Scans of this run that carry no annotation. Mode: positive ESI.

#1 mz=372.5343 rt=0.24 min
127.038 20
147.039 25
148.047 25
153.039 23
155.018 22
162.045 23
163.051 17
173.029 21
174.044 23
183.050 62
184.057 48
185.029 24
192.055 100
193.062 82
194.069 48
203.040 32
223.065 34
265.077 18

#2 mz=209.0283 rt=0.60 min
81.034 21
84.960 53
102.971 10
106.982 5
109.029 100
110.030 6
110.976 5
127.038 6
128.047 5
128.985 5
136.990 8
146.061 5
155.002 15
157.013 6
164.986 42
173.012 16
182.996 67
201.007 50

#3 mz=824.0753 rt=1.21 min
203.053 100
204.054 13
205.072 6
622.032 5
644.014 41
645.018 7

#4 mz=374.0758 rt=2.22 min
117.034 6
135.043 29
142.999 7
145.025 8
161.014 5
163.038 100
164.040 13
185.016 6
197.042 7
213.004 6
215.056 6
218.994 4
237.006 5
249.026 7
255.018 13
267.041 5
273.028 13
359.075 6

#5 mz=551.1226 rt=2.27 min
135.045 10
145.028 7
163.039 100
164.042 10
213.009 4
231.017 8
249.023 5
255.018 5
273.029 7
323.040 3
374.079 3
387.064 3
393.049 9
405.070 6
411.060 15
429.071 22
430.077 4

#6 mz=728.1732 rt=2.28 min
163.038 22
374.074 5
377.084 100
378.088 12

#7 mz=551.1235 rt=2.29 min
135.043 5
143.002 4
145.029 10
163.038 100
164.043 8
213.005 4
249.027 7
255.020 6
273.028 5
341.054 3
369.046 3
387.061 6
393.047 9
405.073 5
411.063 15
412.063 4
429.071 10

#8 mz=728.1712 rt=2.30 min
163.038 24
215.052 5
374.077 4
377.085 100
378.088 11
585.111 3

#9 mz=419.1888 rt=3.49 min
145.048 6
151.040 5
159.048 5
202.107 16
203.116 4
216.120 7
307.112 5
419.190 100

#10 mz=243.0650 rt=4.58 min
103.049 5
141.028 9
187.053 13
187.074 12
203.035 8
215.070 14
243.065 100

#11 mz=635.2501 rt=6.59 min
337.210 4
377.089 3
455.189 19
455.685 4
456.197 6
473.198 100
474.202 21
475.208 7
635.251 9

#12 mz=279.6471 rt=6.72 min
86.098 29
98.976 11
104.108 30
112.989 12
118.920 18
125.000 85
130.996 14
136.934 21
150.036 10
154.942 28
162.945 23
172.953 18
180.956 16
181.023 27
184.072 100
190.965 14
198.969 24
240.097 26

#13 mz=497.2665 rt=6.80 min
120.965 8
123.117 3
176.992 9
195.002 13
228.977 4
319.189 5
337.206 11
337.273 33
338.277 5
377.268 8
417.175 3
439.220 25
455.183 6
456.190 4
457.232 100
458.236 18
473.197 60
474.200 17

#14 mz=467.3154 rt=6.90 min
123.080 17
145.099 10
159.115 5
199.145 5
213.162 8
217.162 7
231.171 5
243.174 7
259.167 5
421.316 6
423.291 100
424.295 29
449.304 5

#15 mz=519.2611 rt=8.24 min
251.041 3
307.109 6
308.113 4
363.173 13
364.171 4
419.233 3
519.260 100

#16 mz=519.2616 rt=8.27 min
307.110 5
308.110 6
363.170 11
519.262 100

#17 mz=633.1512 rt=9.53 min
223.062 5
225.061 2
227.045 1
281.050 1
285.010 1
287.007 2
288.005 1
301.060 2
302.061 1
355.072 4
356.073 4
357.070 5
358.068 2
360.027 1
361.026 3
373.099 2
431.081 1
633.151 100

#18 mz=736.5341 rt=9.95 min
184.073 100
185.076 6
734.570 9
736.534 92

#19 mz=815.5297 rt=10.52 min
164.006 5
184.073 100
185.076 15
239.240 5
284.815 8
629.552 24
630.559 8
633.584 13
673.524 15
674.522 5
771.484 6
813.552 6
815.528 57

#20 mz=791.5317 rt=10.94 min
184.074 40
185.075 5
508.301 2
511.290 7
512.292 3
535.283 8
536.291 3
603.534 3
651.537 4
652.542 3
730.601 3
788.606 2
791.527 100

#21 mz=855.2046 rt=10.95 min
223.059 5
266.999 4
285.004 6
298.086 5
299.063 13
300.060 4
355.069 16
356.070 17
357.071 16
359.027 11
360.030 6
361.029 4
371.099 9
372.103 5
373.099 5
430.089 5
431.087 4
855.206 100

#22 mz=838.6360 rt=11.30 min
838.512 1
838.637 100

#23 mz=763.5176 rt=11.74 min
101.071 100
102.075 3
120.967 7
164.007 10
184.075 19
599.500 14
600.506 4
621.490 19
622.490 10
627.532 6
719.466 6
720.473 3
760.583 3

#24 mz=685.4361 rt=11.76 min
685.436 100

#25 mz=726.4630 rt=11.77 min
685.436 100
686.440 48
687.442 10

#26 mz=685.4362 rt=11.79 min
685.436 100

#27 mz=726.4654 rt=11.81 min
685.436 100
686.439 49
687.443 10

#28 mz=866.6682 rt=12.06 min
866.517 1
866.670 100

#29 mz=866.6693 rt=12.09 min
866.531 1
866.670 100

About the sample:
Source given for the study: food metagenome
MS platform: maXis
Setting: liquid
Method: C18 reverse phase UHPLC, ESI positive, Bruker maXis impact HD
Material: beverage
Food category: beverage_nonalcoholic
Extract: ethanol-water (9:1)
Study: GFOP - Food - Beverage - Data set 1
